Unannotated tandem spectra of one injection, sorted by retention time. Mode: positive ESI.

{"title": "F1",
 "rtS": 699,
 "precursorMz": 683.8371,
 "mzs": [117.0919, 351.2289, 380.2476, 389.2520, 409.2693, 438.2897, 447.2916, 467.3094, 496.3320, 505.3352, 525.3551, 563.3785, 621.4235, 679.4631],
 "intensities": [66.36, 52.78, 51.95, 69.92, 100.00, 85.21, 87.50, 56.45, 50.29, 61.62, 50.05, 63.09, 73.68, 86.87]}

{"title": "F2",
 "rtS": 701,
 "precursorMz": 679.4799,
 "mzs": [117.0925, 175.1346, 337.1064, 365.1360, 366.1399, 380.2467, 409.2698, 438.2892, 447.2969, 467.3121, 505.3359, 525.3564, 563.3779, 621.4216],
 "intensities": [34.62, 26.59, 40.36, 100.00, 24.44, 27.39, 26.54, 25.46, 51.51, 24.27, 25.29, 24.44, 27.29, 27.39]}

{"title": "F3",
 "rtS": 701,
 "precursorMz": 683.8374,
 "mzs": [117.0923, 351.2264, 380.2484, 389.2546, 409.2660, 438.2901, 447.2937, 467.3097, 496.3281, 505.3347, 525.3552, 563.3784, 621.4205, 679.4619],
 "intensities": [77.39, 43.63, 64.94, 59.62, 74.95, 85.60, 100.00, 90.53, 42.04, 71.58, 42.53, 48.02, 61.43, 89.31]}

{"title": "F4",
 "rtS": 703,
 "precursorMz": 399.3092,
 "mzs": [115.9646, 161.1277, 379.3171, 399.3092],
 "intensities": [10.54, 4.55, 4.70, 100.00]}

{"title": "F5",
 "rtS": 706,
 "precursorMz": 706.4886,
 "mzs": [365.1366, 366.1436, 380.2496, 389.2536, 409.2688, 438.2915, 447.2949, 467.3072, 467.8146, 496.3374, 505.3374, 525.3570, 621.4244, 706.4876],
 "intensities": [25.85, 5.43, 3.97, 4.51, 6.99, 8.36, 5.55, 6.40, 3.58, 5.40, 3.88, 3.81, 3.77, 100.00]}

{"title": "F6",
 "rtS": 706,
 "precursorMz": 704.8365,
 "mzs": [117.0924, 365.1363, 380.2512, 389.2545, 409.2685, 438.2892, 447.2935, 467.3102, 496.3281, 505.3376, 554.3709, 563.3793, 621.4224, 679.4692],
 "intensities": [18.71, 100.00, 17.31, 21.63, 26.61, 23.96, 27.12, 28.44, 28.54, 28.30, 16.89, 16.97, 25.54, 24.05]}

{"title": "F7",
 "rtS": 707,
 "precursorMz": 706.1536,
 "mzs": [365.1369, 366.1389, 380.2520, 389.2556, 409.2661, 438.2894, 447.2935, 467.3139, 496.3321, 505.3324, 563.3793, 621.4225, 679.4628, 706.1537],
 "intensities": [24.32, 5.08, 4.81, 5.60, 6.63, 6.21, 7.89, 5.32, 5.12, 5.76, 5.73, 4.57, 7.09, 100.00]}

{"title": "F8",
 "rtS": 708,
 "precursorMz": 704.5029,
 "mzs": [117.0922, 365.1376, 380.2453, 389.2531, 409.2684, 438.2917, 447.2906, 467.3130, 467.8104, 496.3298, 505.3370, 563.3775, 621.4207, 679.4626],
 "intensities": [30.22, 100.00, 43.38, 24.73, 42.55, 43.53, 42.33, 38.72, 28.96, 35.72, 31.67, 49.17, 38.04, 41.43]}

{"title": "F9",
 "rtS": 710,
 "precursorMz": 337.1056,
 "mzs": [115.9637, 335.1848, 337.1068],
 "intensities": [4.64, 17.35, 100.00]}

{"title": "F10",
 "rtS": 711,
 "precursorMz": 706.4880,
 "mzs": [117.0923, 365.1381, 380.2455, 389.2525, 409.2679, 438.2893, 447.2939, 467.3113, 496.3311, 505.3355, 525.3521, 621.4196, 679.4615, 706.4881],
 "intensities": [3.45, 7.34, 4.42, 5.21, 5.26, 4.03, 5.40, 5.96, 4.45, 5.08, 4.53, 3.34, 3.64, 100.00]}

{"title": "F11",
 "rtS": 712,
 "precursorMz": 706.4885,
 "mzs": [117.0924, 175.1346, 365.1362, 380.2452, 389.2504, 409.2680, 438.2895, 447.2948, 467.3089, 496.3319, 505.3350, 621.4196, 679.4642, 706.4886],
 "intensities": [3.94, 4.19, 7.53, 4.29, 4.35, 6.00, 5.83, 5.52, 6.82, 4.32, 4.24, 3.76, 4.31, 100.00]}

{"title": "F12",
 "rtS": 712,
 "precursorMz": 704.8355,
 "mzs": [117.0927, 175.1338, 365.1368, 380.2487, 389.2495, 409.2686, 438.2900, 447.2946, 467.3112, 496.3305, 505.3365, 563.3807, 621.4177, 679.4607],
 "intensities": [48.85, 50.39, 82.52, 58.01, 73.10, 86.62, 69.53, 100.00, 72.71, 59.91, 62.40, 51.56, 71.92, 82.23]}

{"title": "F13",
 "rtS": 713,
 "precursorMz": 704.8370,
 "mzs": [117.0923, 365.1372, 380.2484, 389.2501, 409.2665, 438.2917, 447.2922, 467.3117, 467.8133, 496.3313, 505.3352, 563.3804, 621.4208, 679.4623],
 "intensities": [72.27, 100.00, 81.49, 75.39, 88.82, 98.29, 90.04, 78.27, 53.91, 64.40, 72.07, 57.96, 68.26, 63.28]}

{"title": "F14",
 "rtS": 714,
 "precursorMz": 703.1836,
 "mzs": [117.0917, 389.2519, 409.2695, 438.2918, 438.7904, 447.2925, 467.3115, 467.8113, 496.3322, 505.3341, 525.3546, 563.3747, 621.4162, 679.4623],
 "intensities": [82.81, 67.92, 81.74, 75.88, 57.62, 100.00, 66.89, 48.71, 80.76, 70.51, 53.96, 64.40, 69.48, 74.37]}

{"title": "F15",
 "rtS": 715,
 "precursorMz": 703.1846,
 "mzs": [117.0909, 186.1249, 389.2517, 409.2680, 438.2889, 447.2923, 467.3101, 467.8124, 496.3308, 505.3367, 525.3524, 563.3757, 621.4208, 679.4634],
 "intensities": [66.26, 59.91, 86.52, 89.50, 99.37, 90.87, 100.00, 66.21, 83.79, 78.27, 50.68, 51.90, 71.88, 62.79]}

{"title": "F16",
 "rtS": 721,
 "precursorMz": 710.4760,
 "mzs": [365.1387, 366.1380, 621.4270, 706.4896, 706.8216, 707.1545, 707.4902, 707.8269, 708.1563],
 "intensities": [18.77, 6.15, 2.29, 16.11, 100.00, 64.84, 36.06, 12.73, 2.21]}

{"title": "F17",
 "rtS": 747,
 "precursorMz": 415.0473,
 "mzs": [105.0339, 106.0381, 149.0601, 150.0625, 150.9829, 168.9923, 176.9943, 195.0084, 212.9839, 231.0000, 239.0007, 281.0271, 283.0271, 284.0306],
 "intensities": [42.24, 4.48, 100.00, 6.10, 13.57, 5.60, 3.52, 6.91, 18.04, 4.48, 20.41, 3.21, 22.88, 4.30]}

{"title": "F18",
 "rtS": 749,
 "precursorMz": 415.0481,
 "mzs": [105.0343, 149.0610, 150.0636, 150.9851, 151.9873, 195.0111, 212.9846, 239.0001, 257.0046, 265.0147, 283.0285, 284.0276],
 "intensities": [66.80, 100.00, 12.06, 10.55, 4.72, 16.43, 17.94, 23.89, 6.35, 9.44, 29.49, 5.48]}

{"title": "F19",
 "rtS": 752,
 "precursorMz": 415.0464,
 "mzs": [105.0332, 149.0601, 150.0621, 150.9841, 168.9906, 195.0119, 212.9855, 230.9929, 238.9990, 281.0316, 283.0275],
 "intensities": [34.20, 100.00, 7.03, 8.72, 4.93, 7.15, 13.76, 5.77, 13.59, 4.57, 26.07]}

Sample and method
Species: Homo sapiens
Mass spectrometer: maXis
Preparation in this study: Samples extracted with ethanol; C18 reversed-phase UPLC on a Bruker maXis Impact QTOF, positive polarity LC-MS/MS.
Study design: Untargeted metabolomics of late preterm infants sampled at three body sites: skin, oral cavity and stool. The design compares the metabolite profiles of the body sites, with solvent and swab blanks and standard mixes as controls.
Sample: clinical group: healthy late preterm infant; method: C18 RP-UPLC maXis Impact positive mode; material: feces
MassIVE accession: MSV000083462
